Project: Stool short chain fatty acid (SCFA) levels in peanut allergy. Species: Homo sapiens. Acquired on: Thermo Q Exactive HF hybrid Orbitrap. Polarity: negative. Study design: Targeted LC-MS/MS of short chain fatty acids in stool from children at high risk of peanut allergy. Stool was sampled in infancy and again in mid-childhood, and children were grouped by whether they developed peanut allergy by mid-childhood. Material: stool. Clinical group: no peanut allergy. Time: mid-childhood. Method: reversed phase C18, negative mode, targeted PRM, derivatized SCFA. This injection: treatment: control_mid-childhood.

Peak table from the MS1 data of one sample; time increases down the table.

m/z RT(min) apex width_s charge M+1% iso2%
152.0821 4.02 4.6e4 3 - - -
176.0823 4.02 4.4e4 2 - - -
189.0875 4.02 3.9e4 3 - - -
151.0697 4.02 3.9e4 3 - - -
188.9487 4.02 3.7e4 5 - - -
197.0756 4.02 3.5e4 2 - - -
185.0828 4.02 3.4e4 2 - - -
156.0558 4.02 3.3e4 3 - - -
158.0465 4.02 3.1e4 3 - - -
228.0988 4.02 3.0e4 2 - - -
163.0698 4.02 2.2e4 2 - - -
225.0992 4.02 2.0e4 3 - - -
179.0932 4.02 1.9e4 6 - - -
182.0929 4.02 1.9e4 4 - - -
174.0302 4.02 1.8e4 5 - - -
221.1042 4.02 1.8e4 1 - - -
152.0537 4.02 1.6e4 4 - - -
186.0435 4.02 1.6e4 5 - - -
163.0029 4.02 1.6e4 3 - - -
186.0304 4.02 1.5e4 4 - - -
186.0668 4.02 1.4e4 3 - - -
249.0993 4.02 3.1e4 5 - - -
183.0670 4.02 2.5e4 3 - - -
171.0767 4.02 2.4e4 6 - - -
188.0461 4.02 2.3e4 4 - - -
202.0618 4.02 2.0e4 3 - - -
195.0598 4.02 1.6e4 3 - - -
155.0816 4.02 1.5e4 2 - - -
222.0882 4.03 2.9e4 5 - - -
179.0343 4.03 2.3e4 6 - - -
165.0185 4.03 2.0e4 12 - - -
163.0392 4.03 1.8e4 7 - - -
179.0707 4.03 1.3e4 7 - - -
183.8981 4.03 1.3e4 3 - - -
154.9896 4.04 4.8e4 17 - - -
189.9233 4.04 1.1e4 3 - - -
156.9867 4.06 1.7e4 6 - - -
269.8565 4.06 1.5e4 6 - - -
294.9534 4.06 1.5e4 5 - - -
456.8616 4.06 1.4e4 5 - - -
191.9456 4.06 2.0e4 23 - - -
232.8708 4.06 9.8e3 3 - - -
205.9373 4.07 4.5e4 11 - - -
173.9552 4.07 1.4e4 3 - - -
253.9551 4.07 1.1e4 2 - - -
160.8427 4.08 2.4e4 6 - - -
216.0622 4.08 1.4e4 2 - - -
156.0657 4.08 1.4e4 3 - - -
178.0251 4.08 1.2e4 2 - - -
194.0453 4.08 1.1e4 2 - - -
210.9400 4.09 1.1e4 4 - - -
257.9191 4.09 2.2e4 12 - - -
193.9316 4.10 1.4e4 10 - - -
250.8875 4.10 2.3e4 19 - - -
271.8544 4.10 1.6e4 8 - - -
262.8586 4.10 1.4e4 4 - - -
385.8337 4.11 1.5e4 3 - - -
279.8612 4.11 1.4e4 7 - - -
300.9193 4.11 1.4e4 2 - - -
310.8643 4.11 2.7e4 10 - - -
406.8466 4.11 2.5e4 8 - - -
388.8417 4.11 1.5e4 2 - - -
230.9555 4.11 1.3e4 5 - - -
154.0500 4.12 1.2e4 4 - - -
179.9020 4.12 2.0e4 16 - - -
155.0565 4.12 1.6e4 4 - - -
241.9105 4.12 1.4e4 9 - - -
180.0601 4.12 1.3e4 2 - - -
184.8965 4.12 1.1e4 3 - - -
156.0293 4.13 1.1e4 1 - - -
221.1040 4.13 1.1e4 2 - - -
291.0848 4.13 1.0e4 2 - - -
209.9350 4.13 1.8e4 17 - - -
156.0657 4.13 1.5e4 10 - - -
156.9867 4.13 1.3e4 4 - - -
188.8870 4.13 1.3e4 3 - - -
262.9118 4.13 4.2e4 19 - - -
182.8993 4.13 4.2e4 17 - - -
294.8307 4.13 1.5e4 5 - - -
228.9633 4.13 1.1e4 2 - - -
190.9747 4.14 3.1e4 4 - - -
196.9213 4.14 2.6e4 20 - - -
183.0768 4.14 1.4e4 4 - - -
159.8592 4.14 1.2e4 7 - - -
241.0840 4.14 1.2e4 2 - - -
240.0625 4.14 1.1e4 2 - - -
161.0558 4.14 1.6e4 11 - - -
200.8802 4.14 1.4e4 9 - - -
178.0251 4.14 1.3e4 1 - - -
328.9040 4.15 2.5e4 21 - - -
225.0991 4.15 1.5e4 2 - - -
157.0861 4.15 1.4e4 4 - - -
230.0780 4.15 1.4e4 3 - - -
204.9366 4.15 1.3e4 6 - - -
246.8864 4.15 2.6e4 23 - - -
207.0517 4.15 2.3e4 3 - - -
154.9227 4.15 1.9e4 22 - - -
267.8481 4.15 1.6e4 10 - - -
349.9377 4.16 1.2e4 3 - - -
312.8597 4.16 1.2e4 4 - - -
